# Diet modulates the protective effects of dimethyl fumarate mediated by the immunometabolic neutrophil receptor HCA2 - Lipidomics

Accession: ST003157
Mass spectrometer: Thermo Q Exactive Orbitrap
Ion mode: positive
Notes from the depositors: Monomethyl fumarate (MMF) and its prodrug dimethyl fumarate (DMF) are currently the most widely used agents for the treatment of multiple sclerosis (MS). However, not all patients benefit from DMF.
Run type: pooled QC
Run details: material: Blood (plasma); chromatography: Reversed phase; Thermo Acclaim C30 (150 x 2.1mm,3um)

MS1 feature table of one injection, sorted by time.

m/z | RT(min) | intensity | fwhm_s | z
524.423 | 3.99 | 2.6e6 | 11 | 1
1205.688 | 3.99 | 2.0e6 | 11 | 1
842.026 | 3.99 | 1.7e6 | 11 | 2
1138.201 | 3.99 | 1.6e6 | 15 | -
1139.540 | 3.99 | 1.3e6 | 13 | 1
1098.694 | 3.99 | 1.3e6 | 12 | 2
524.305 | 3.99 | 1.3e6 | 14 | -
1154.689 | 3.99 | 1.2e6 | 11 | 1
1112.702 | 3.99 | 1.2e6 | 12 | -
891.353 | 3.99 | 8.6e5 | 15 | 1
1067.701 | 3.99 | 7.9e5 | 8 | 1
524.446 | 3.99 | 7.7e5 | 15 | -
876.021 | 3.99 | 6.6e5 | 13 | 2
913.336 | 3.99 | 6.4e5 | 23 | 1
1045.712 | 3.99 | 6.4e5 | 11 | -
1151.718 | 3.99 | 6.0e5 | 11 | -
992.025 | 3.99 | 5.3e5 | 12 | -
805.531 | 3.99 | 5.3e5 | 14 | -
1100.642 | 3.99 | 4.8e5 | 9 | -
916.105 | 3.99 | 4.3e5 | 13 | -
910.015 | 3.99 | 4.0e5 | 11 | -
1041.680 | 3.99 | 3.8e5 | 13 | -
267.425 | 3.99 | 3.6e5 | 9 | -
628.357 | 3.99 | 3.3e5 | 23 | -
503.252 | 3.99 | 2.6e5 | 15 | -
1073.749 | 4.02 | 4.2e6 | 11 | 1
1095.730 | 4.02 | 3.6e6 | 9 | 1
1169.639 | 4.02 | 2.9e6 | 9 | -
1101.649 | 4.02 | 1.2e6 | 7 | -
341.304 | 4.02 | 1.1e6 | 15 | 1
646.276 | 4.02 | 1.1e6 | 11 | 1
1019.703 | 4.02 | 6.5e5 | 11 | 1
543.344 | 4.02 | 6.4e5 | 15 | -
524.051 | 4.02 | 5.9e5 | 15 | -
893.590 | 4.02 | 5.8e5 | 14 | 2
608.322 | 4.02 | 5.5e5 | 11 | -
869.373 | 4.02 | 4.9e5 | 11 | 1
956.652 | 4.02 | 4.5e5 | 9 | -
631.088 | 4.02 | 3.8e5 | 13 | -
687.280 | 4.02 | 3.7e5 | 14 | -
